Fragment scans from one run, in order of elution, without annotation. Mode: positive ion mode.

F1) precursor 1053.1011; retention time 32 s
m/z (Th)	Abund
132.1034	6
220.0403	5
922.0099	100
922.1019	12
922.1694	9
922.6763	11
923.0067	44
924.0248	9

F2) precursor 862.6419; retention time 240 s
m/z (Th)	Abund
132.9892	8
210.0471	8
579.6277	8
617.3110	8
687.7245	9
741.3022	8
859.6078	8
859.8708	15
860.3351	8
860.5273	8
860.8851	54
861.0627	8
861.1385	100
862.6329	9

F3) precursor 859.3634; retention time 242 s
m/z (Th)	Abund
215.1598	86
257.1298	100
548.2157	66
602.4708	80
627.6614	68
636.7981	65
700.7817	64
719.0807	87
756.3315	67
760.2015	71
801.9757	79
806.3952	64
847.7239	80
850.6144	92

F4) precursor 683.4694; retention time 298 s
m/z (Th)	Abund
214.1521	9
228.1567	10
291.0842	8
304.1041	10
310.9855	10
353.2283	100
354.2314	21
375.2147	9
402.0543	9
439.2561	15
459.1960	10
583.0688	10
641.3106	9
680.2796	10

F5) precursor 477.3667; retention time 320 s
m/z (Th)	Abund
84.0780	13
99.0449	13
114.0325	13
134.0228	13
146.0717	13
170.0775	12
179.0671	11
181.1025	11
202.1103	11
250.1768	100
250.8888	14
251.1769	28
354.2235	12
357.1778	12

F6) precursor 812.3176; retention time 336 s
m/z (Th)	Abund
283.2056	5
289.1543	6
355.1856	5
387.1720	6
409.1629	10
409.2368	6
410.1624	7
425.1358	100
426.1419	31
427.1409	13
427.1902	5
427.9644	6
428.1423	7
580.8679	6

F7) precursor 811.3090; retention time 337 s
m/z (Th)	Abund
171.0094	4
184.0766	4
349.0682	5
351.1996	4
409.1582	5
425.1364	100
426.1403	17
427.1359	20
428.8038	4
429.1455	4
512.1893	4
566.1679	4
639.0225	4
682.0854	4

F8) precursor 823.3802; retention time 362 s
m/z (Th)	Abund
135.0187	11
184.0678	9
216.9374	9
338.9879	9
390.2915	9
407.2324	9
420.8102	10
437.1929	100
438.1993	32
446.9678	10
456.9113	12
567.1707	9
636.0256	9
667.1895	9

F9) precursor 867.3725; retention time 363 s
m/z (Th)	Abund
258.8860	3
261.7693	3
313.2050	3
422.8926	4
437.1929	9
437.2504	3
438.1987	4
453.1672	100
453.9970	3
454.1710	33
455.1686	17
456.1666	5
540.2766	3
749.3938	3

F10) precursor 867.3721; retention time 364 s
m/z (Th)	Abund
437.1920	6
453.1681	100
453.2333	3
454.1718	25
455.1708	13

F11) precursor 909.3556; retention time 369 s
m/z (Th)	Abund
89.9572	11
184.0776	13
285.1021	12
431.1490	11
437.1949	100
438.1924	74
458.0338	11
471.1660	14
490.2967	11
491.1327	22
495.1451	24
497.1539	23
499.1608	16
563.1634	11

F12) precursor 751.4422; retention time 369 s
m/z (Th)	Abund
102.0929	5
120.0856	5
260.1316	5
264.2742	6
336.2220	6
337.2262	6
337.2956	5
341.3417	5
425.6686	5
437.1942	100
438.1956	28
439.2095	13
608.5443	5
679.1135	5

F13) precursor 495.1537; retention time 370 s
m/z (Th)	Abund
162.9392	11
184.0699	39
185.0752	12
238.8576	11
265.0699	12
300.0103	12
307.2425	14
316.2025	14
360.2159	11
366.1597	12
381.9873	14
403.7582	11
417.1606	14
437.1937	100

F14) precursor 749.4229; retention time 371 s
m/z (Th)	Abund
184.0707	8
261.2613	8
283.1386	7
295.1340	8
335.2178	23
337.2351	12
404.7971	8
413.9308	7
415.2132	9
437.1947	100
438.1996	34
538.9833	7
595.3438	8
605.5407	14

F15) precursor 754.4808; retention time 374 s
m/z (Th)	Abund
89.1202	7
184.0719	13
207.7572	6
228.0967	7
241.8129	6
283.2290	7
318.2984	7
323.2579	8
357.2058	12
413.2760	7
437.1924	100
437.2836	7
438.1944	32
589.1519	6

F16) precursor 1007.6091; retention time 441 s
m/z (Th)	Abund
184.0710	17
185.0780	11
216.0736	8
341.3042	9
392.3210	7
464.4036	8
482.3244	26
482.7750	8
504.3037	10
524.3666	20
525.3779	21
526.2867	100
527.2907	23
1007.6228	10

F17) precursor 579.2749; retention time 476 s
m/z (Th)	Abund
84.0797	11
95.0851	12
119.0836	16
120.0864	20
120.9659	12
129.0529	11
135.1135	13
264.2680	17
343.2090	18
367.3362	12
395.3498	28
490.3035	12
561.2529	13
579.2751	100

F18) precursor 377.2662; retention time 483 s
m/z (Th)	Abund
149.1054	80
156.1353	94
182.0961	89
183.0929	69
184.0659	80
190.1203	91
195.0915	69
229.1397	72
232.1345	100
264.2668	98
306.7549	69
337.2848	71
359.3517	72
361.3298	71

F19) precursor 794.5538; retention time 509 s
m/z (Th)	Abund
124.9979	13
184.0726	100
277.2158	17
535.4354	38
536.4364	13
605.5478	34
606.5586	19
617.5109	27
618.5118	18
635.5245	16
636.5316	14
658.4473	13
737.4703	14
738.4632	14

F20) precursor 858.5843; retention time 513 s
m/z (Th)	Abund
184.0722	80
186.0717	18
283.0173	20
379.2797	20
408.3527	21
505.3095	28
579.5387	43
601.5068	28
675.5106	25
675.6235	24
795.6157	17
797.6415	21
799.5104	30
858.5938	100

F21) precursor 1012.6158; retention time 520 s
m/z (Th)	Abund
155.9069	4
203.1358	4
372.2947	10
373.2919	4
374.2923	4
376.3187	100
376.3723	5
377.3239	31
378.3254	11
379.2787	8
379.3285	4
637.3055	10
659.2870	32
660.2890	9

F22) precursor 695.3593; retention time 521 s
m/z (Th)	Abund
95.0909	11
132.9893	17
184.0746	38
186.0815	12
250.1842	14
290.2035	12
525.1881	11
581.2466	41
582.2505	39
583.2617	11
637.3035	51
638.3080	27
659.2873	100
692.3052	13

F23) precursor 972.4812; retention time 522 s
m/z (Th)	Abund
265.2676	9
315.1150	9
333.2396	28
337.1026	16
337.2337	12
338.1095	10
637.3042	100
638.3118	21
639.3134	13
640.3001	16
654.3297	16
659.1945	10
659.2842	31
660.2816	15

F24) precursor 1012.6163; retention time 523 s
m/z (Th)	Abund
215.1513	6
235.1914	8
327.0864	8
339.2995	6
376.1089	6
376.3176	100
377.3218	20
379.2819	9
521.3583	6
591.5190	7
651.3173	6
659.2880	16
660.2836	14
700.3246	9

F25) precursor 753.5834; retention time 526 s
m/z (Th)	Abund
86.0971	8
138.0569	10
146.9798	19
157.0855	9
164.0040	13
184.0707	100
204.1711	8
264.2677	13
421.2752	9
570.5198	14
694.5153	25
695.5306	14
711.6530	10
753.5923	12

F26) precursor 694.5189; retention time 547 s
m/z (Th)	Abund
117.0914	29
175.1314	37
184.0725	100
206.1389	18
221.1698	23
233.1745	38
236.1589	23
262.1943	20
266.1725	24
291.2155	19
552.5135	24
553.5444	19
690.4856	28
692.5504	21

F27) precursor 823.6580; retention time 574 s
m/z (Th)	Abund
140.0704	6
184.0727	75
185.0759	7
227.1398	6
305.9814	26
423.3223	100
424.3261	32
425.3322	9
441.3338	25
639.5477	7
694.5120	10
766.5671	8
807.6198	6
821.5972	7

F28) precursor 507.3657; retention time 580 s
m/z (Th)	Abund
86.0949	12
96.0899	12
123.0078	11
133.0832	11
150.0920	11
155.0072	10
230.1399	11
251.1237	19
252.2635	12
265.1412	18
313.2733	12
463.3491	25
505.3970	13
507.3680	100

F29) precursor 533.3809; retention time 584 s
m/z (Th)	Abund
99.0806	12
115.0794	10
127.0352	13
132.8334	11
134.0942	10
154.0817	11
161.0544	11
172.8654	16
223.1107	10
278.2499	11
412.1617	11
531.3528	15
531.3900	10
533.3801	100

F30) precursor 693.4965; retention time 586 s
m/z (Th)	Abund
87.0439	52
117.0890	63
137.1058	19
166.1216	17
175.1336	45
184.0715	37
203.1281	100
215.1661	22
233.1802	40
325.2056	17
540.4114	19
551.5148	24
690.4930	18
691.5216	28

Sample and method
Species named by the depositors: Homo sapiens
Mass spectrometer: maXis
Preparation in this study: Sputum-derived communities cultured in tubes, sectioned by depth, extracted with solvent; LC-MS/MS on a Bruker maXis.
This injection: material: sputum culture section
Dataset: 3D WinCF Tubes
Repository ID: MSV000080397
